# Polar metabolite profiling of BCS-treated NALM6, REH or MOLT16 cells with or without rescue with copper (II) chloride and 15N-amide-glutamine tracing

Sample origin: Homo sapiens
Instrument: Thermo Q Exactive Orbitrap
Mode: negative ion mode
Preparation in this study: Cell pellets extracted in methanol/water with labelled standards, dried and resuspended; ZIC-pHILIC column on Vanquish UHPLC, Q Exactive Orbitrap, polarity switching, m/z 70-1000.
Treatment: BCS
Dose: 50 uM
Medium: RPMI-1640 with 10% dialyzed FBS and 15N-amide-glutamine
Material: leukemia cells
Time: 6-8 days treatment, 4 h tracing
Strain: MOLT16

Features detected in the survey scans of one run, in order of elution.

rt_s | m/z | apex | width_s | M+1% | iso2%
547 | 297.883 | 1.5e5 | 3 | - | -
547 | 360.027 | 1.5e5 | 4 | - | -
547 | 373.057 | 1.4e5 | 4 | - | -
547 | 249.026 | 1.4e5 | 4 | - | -
547 | 445.080 | 1.4e5 | 4 | - | -
547 | 382.966 | 1.4e5 | 4 | - | -
547 | 405.068 | 1.4e5 | 4 | - | -
547 | 322.022 | 1.3e5 | 9 | - | -
547 | 402.049 | 1.3e5 | 4 | - | -
547 | 432.024 | 1.3e5 | 4 | - | -
549 | 111.010 | 2.0e6 | 9 | - | -
549 | 130.016 | 1.3e6 | 9 | - | -
549 | 85.030 | 6.8e5 | 9 | - | -
549 | 131.000 | 2.6e5 | 9 | - | -
549 | 233.031 | 2.3e5 | 4 | - | -
549 | 73.029 | 2.0e5 | 7 | - | -
549 | 152.037 | 2.0e5 | 13 | - | -
549 | 116.037 | 1.5e5 | 7 | - | -
549 | 122.993 | 1.5e5 | 12 | - | -
550 | 260.992 | 1.9e6 | 3 | - | -
550 | 131.036 | 1.1e6 | 6 | - | -
550 | 88.012 | 7.9e5 | 6 | - | -
552 | 259.984 | 3.3e5 | 4 | - | -
552 | 128.050 | 1.2e6 | 9 | - | -
552 | 257.982 | 1.2e6 | 3 | - | -
552 | 373.056 | 4.7e5 | 4 | - | -
552 | 300.040 | 3.9e5 | 9 | - | -
552 | 549.059 | 3.6e5 | 7 | - | -
552 | 382.062 | 3.5e5 | 4 | - | -
552 | 255.233 | 3.4e5 | 4 | - | -
552 | 390.048 | 3.2e5 | 4 | - | -
552 | 247.046 | 2.4e5 | 4 | - | -
552 | 380.054 | 1.9e5 | 4 | - | -
552 | 371.018 | 1.5e5 | 4 | - | -
552 | 372.031 | 1.5e5 | 9 | - | -
553 | 234.992 | 2.1e6 | 4 | - | -
553 | 229.977 | 1.8e6 | 4 | - | -
553 | 245.031 | 1.6e6 | 4 | - | -
553 | 393.013 | 1.5e6 | 4 | 19 | -
553 | 437.020 | 9.9e5 | 4 | - | -
553 | 349.042 | 9.9e5 | 4 | - | -
553 | 607.938 | 9.5e5 | 4 | 26 | -
553 | 435.078 | 9.1e5 | 6 | - | -
553 | 387.037 | 7.7e5 | 6 | - | -
553 | 391.033 | 7.2e5 | 6 | - | -
553 | 535.075 | 6.4e5 | 6 | - | -
553 | 278.999 | 5.6e5 | 4 | - | -
553 | 563.949 | 5.0e5 | 4 | - | -
553 | 276.987 | 4.8e5 | 6 | - | -
553 | 392.052 | 4.7e5 | 4 | - | -
553 | 317.032 | 4.7e5 | 4 | - | -
553 | 323.063 | 4.6e5 | 4 | - | -
553 | 361.023 | 4.6e5 | 4 | - | -
553 | 353.993 | 4.3e5 | 4 | - | -
553 | 543.062 | 4.2e5 | 4 | - | -
553 | 309.916 | 4.1e5 | 4 | - | -
553 | 245.972 | 3.8e5 | 4 | - | -
553 | 317.052 | 3.6e5 | 4 | - | -
553 | 377.043 | 3.1e5 | 6 | - | -
553 | 567.030 | 3.1e5 | 4 | - | -
553 | 551.071 | 3.0e5 | 4 | - | -
553 | 277.944 | 2.8e5 | 4 | - | -
553 | 533.060 | 2.6e5 | 4 | - | -
553 | 319.049 | 2.6e5 | 4 | - | -
553 | 447.059 | 2.5e5 | 6 | - | -
553 | 542.065 | 2.3e5 | 4 | - | -
556 | 347.043 | 2.0e6 | 5 | - | -
556 | 570.998 | 2.0e6 | 6 | 24 | -
556 | 339.057 | 1.6e6 | 3 | - | -
556 | 363.038 | 1.1e6 | 5 | - | -
556 | 259.985 | 7.4e5 | 6 | - | -
556 | 571.055 | 4.9e5 | 3 | - | -
556 | 382.063 | 4.2e5 | 3 | - | -
558 | 169.993 | 1.9e6 | 6 | - | -
558 | 406.009 | 1.8e6 | 8 | - | -
558 | 154.016 | 1.6e6 | 4 | - | -
558 | 80.965 | 1.6e6 | 7 | - | -
558 | 119.037 | 1.5e6 | 4 | - | -
558 | 253.003 | 1.4e6 | 4 | - | -
558 | 105.020 | 1.4e6 | 6 | - | -
558 | 89.025 | 8.7e5 | 10 | - | -
558 | 72.993 | 5.3e5 | 6 | - | -
558 | 168.985 | 4.8e5 | 6 | - | -
558 | 350.050 | 4.6e5 | 5 | - | -
558 | 454.157 | 3.1e5 | 6 | - | -
558 | 300.040 | 3.1e5 | 6 | - | -
558 | 255.063 | 2.9e5 | 6 | - | -
559 | 393.014 | 1.7e6 | 4 | - | -
559 | 83.014 | 1.6e6 | 6 | - | -
559 | 261.073 | 1.4e6 | 10 | - | -
559 | 131.048 | 1.4e6 | 6 | - | -
559 | 229.977 | 1.2e6 | 4 | - | -
559 | 365.036 | 1.1e6 | 6 | - | -
559 | 607.940 | 1.1e6 | 4 | - | -
559 | 389.014 | 1.1e6 | 6 | - | -
559 | 349.042 | 1.0e6 | 4 | - | -
559 | 73.030 | 9.6e5 | 6 | - | -
559 | 234.992 | 9.6e5 | 4 | - | -
559 | 392.065 | 9.2e5 | 6 | - | -
559 | 265.057 | 8.6e5 | 6 | - | -
559 | 374.054 | 8.0e5 | 6 | - | -
559 | 437.021 | 7.1e5 | 3 | - | -
559 | 157.016 | 6.9e5 | 6 | - | -
559 | 391.069 | 6.2e5 | 6 | - | -
559 | 261.062 | 5.9e5 | 3 | - | -
559 | 303.466 | 5.9e5 | 3 | - | -
559 | 535.076 | 5.8e5 | 6 | - | -
559 | 305.052 | 5.2e5 | 10 | - | -
559 | 419.009 | 4.2e5 | 7 | - | -
559 | 381.049 | 4.0e5 | 6 | - | -
562 | 233.031 | 1.5e5 | 4 | - | -
563 | 364.992 | 5.2e5 | 6 | 16 | 9
563 | 549.060 | 2.8e5 | 6 | - | -
563 | 323.063 | 2.0e5 | 6 | - | -
563 | 682.130 | 1.7e5 | 6 | 19 | -
563 | 543.062 | 1.4e5 | 6 | - | -
563 | 376.007 | 1.3e5 | 6 | - | -
565 | 229.987 | 2.0e5 | 5 | - | -
567 | 260.992 | 1.9e6 | 4 | - | -
568 | 351.073 | 5.4e5 | 7 | - | -
568 | 549.061 | 4.7e5 | 4 | 29 | 20
568 | 454.156 | 2.8e5 | 4 | - | -
568 | 293.176 | 2.2e5 | 5 | - | -
568 | 275.013 | 2.2e5 | 4 | - | -
568 | 403.968 | 2.2e5 | 4 | - | -
568 | 436.024 | 2.0e5 | 6 | - | -
568 | 587.026 | 1.5e5 | 6 | - | -
568 | 572.054 | 1.3e5 | 6 | - | -
568 | 320.062 | 1.3e5 | 4 | - | -
569 | 261.073 | 8.9e5 | 6 | - | -
569 | 253.003 | 1.5e6 | 4 | - | -
569 | 375.003 | 1.1e6 | 4 | - | -
569 | 234.992 | 8.6e5 | 4 | - | -
569 | 393.015 | 7.8e5 | 4 | - | -
569 | 437.022 | 7.2e5 | 4 | - | -
569 | 278.999 | 4.9e5 | 4 | - | -
569 | 245.972 | 4.3e5 | 6 | - | -
569 | 607.941 | 3.9e5 | 4 | - | -
569 | 392.053 | 3.7e5 | 4 | - | -
569 | 375.013 | 2.7e5 | 4 | - | -
569 | 394.053 | 1.9e5 | 3 | - | -
569 | 419.011 | 1.8e5 | 3 | - | -
569 | 505.068 | 1.5e5 | 3 | - | -
569 | 406.082 | 1.4e5 | 3 | - | -
569 | 449.077 | 1.4e5 | 3 | - | -
569 | 263.042 | 1.4e5 | 4 | - | -
569 | 392.041 | 1.3e5 | 3 | - | -
572 | 245.031 | 2.6e5 | 7 | - | -
574 | 146.060 | 1.8e6 | 4 | - | -
574 | 374.042 | 1.7e6 | 6 | - | -
574 | 364.991 | 1.2e6 | 6 | 14 | 10
574 | 175.011 | 9.7e5 | 7 | - | -
574 | 178.033 | 8.0e5 | 6 | - | -
574 | 570.998 | 7.9e5 | 4 | - | -
574 | 247.046 | 7.7e5 | 6 | - | -
574 | 138.988 | 5.8e5 | 7 | - | -
574 | 272.089 | 5.7e5 | 5 | - | -
574 | 380.064 | 4.9e5 | 4 | - | -
574 | 390.049 | 4.4e5 | 5 | 23 | -
574 | 276.987 | 4.0e5 | 4 | - | -
574 | 229.987 | 4.0e5 | 5 | - | -
574 | 349.059 | 3.7e5 | 5 | - | -
574 | 426.938 | 3.6e5 | 6 | - | -
574 | 363.038 | 3.3e5 | 5 | - | -
574 | 381.049 | 3.2e5 | 4 | - | -
574 | 265.057 | 2.9e5 | 6 | - | -
574 | 571.054 | 2.7e5 | 5 | - | -
574 | 175.967 | 2.5e5 | 6 | - | -
574 | 291.073 | 2.3e5 | 10 | - | -
574 | 346.047 | 2.2e5 | 4 | - | -
574 | 319.048 | 2.2e5 | 5 | - | -
574 | 362.994 | 2.1e5 | 6 | - | -
574 | 275.014 | 2.1e5 | 5 | - | -
574 | 403.969 | 1.7e5 | 4 | - | -
574 | 378.048 | 1.6e5 | 7 | - | -
574 | 427.054 | 1.4e5 | 7 | - | -
575 | 143.000 | 1.9e6 | 7 | - | -
575 | 71.014 | 1.7e6 | 6 | - | -
575 | 169.993 | 1.5e6 | 15 | - | -
575 | 229.977 | 1.4e6 | 12 | - | -
575 | 321.047 | 1.4e6 | 12 | - | -
575 | 212.076 | 1.2e6 | 12 | - | -
575 | 124.000 | 9.6e5 | 6 | - | -
575 | 172.960 | 9.3e5 | 6 | - | -
575 | 392.065 | 9.0e5 | 4 | - | -
575 | 386.066 | 8.4e5 | 13 | - | -
575 | 347.043 | 8.0e5 | 5 | - | -
575 | 86.001 | 6.6e5 | 6 | - | -
575 | 335.043 | 6.6e5 | 4 | - | -
575 | 197.008 | 6.0e5 | 7 | - | -
575 | 390.081 | 5.9e5 | 12 | - | -
575 | 374.054 | 5.8e5 | 6 | 24 | -
575 | 334.076 | 5.7e5 | 6 | - | -
575 | 168.014 | 5.3e5 | 7 | - | -
575 | 408.060 | 5.3e5 | 6 | - | -
575 | 131.048 | 5.2e5 | 6 | - | -
575 | 292.068 | 5.1e5 | 4 | - | -
575 | 461.075 | 4.7e5 | 6 | - | -
575 | 365.037 | 4.4e5 | 6 | - | -
575 | 389.034 | 3.9e5 | 6 | - | -
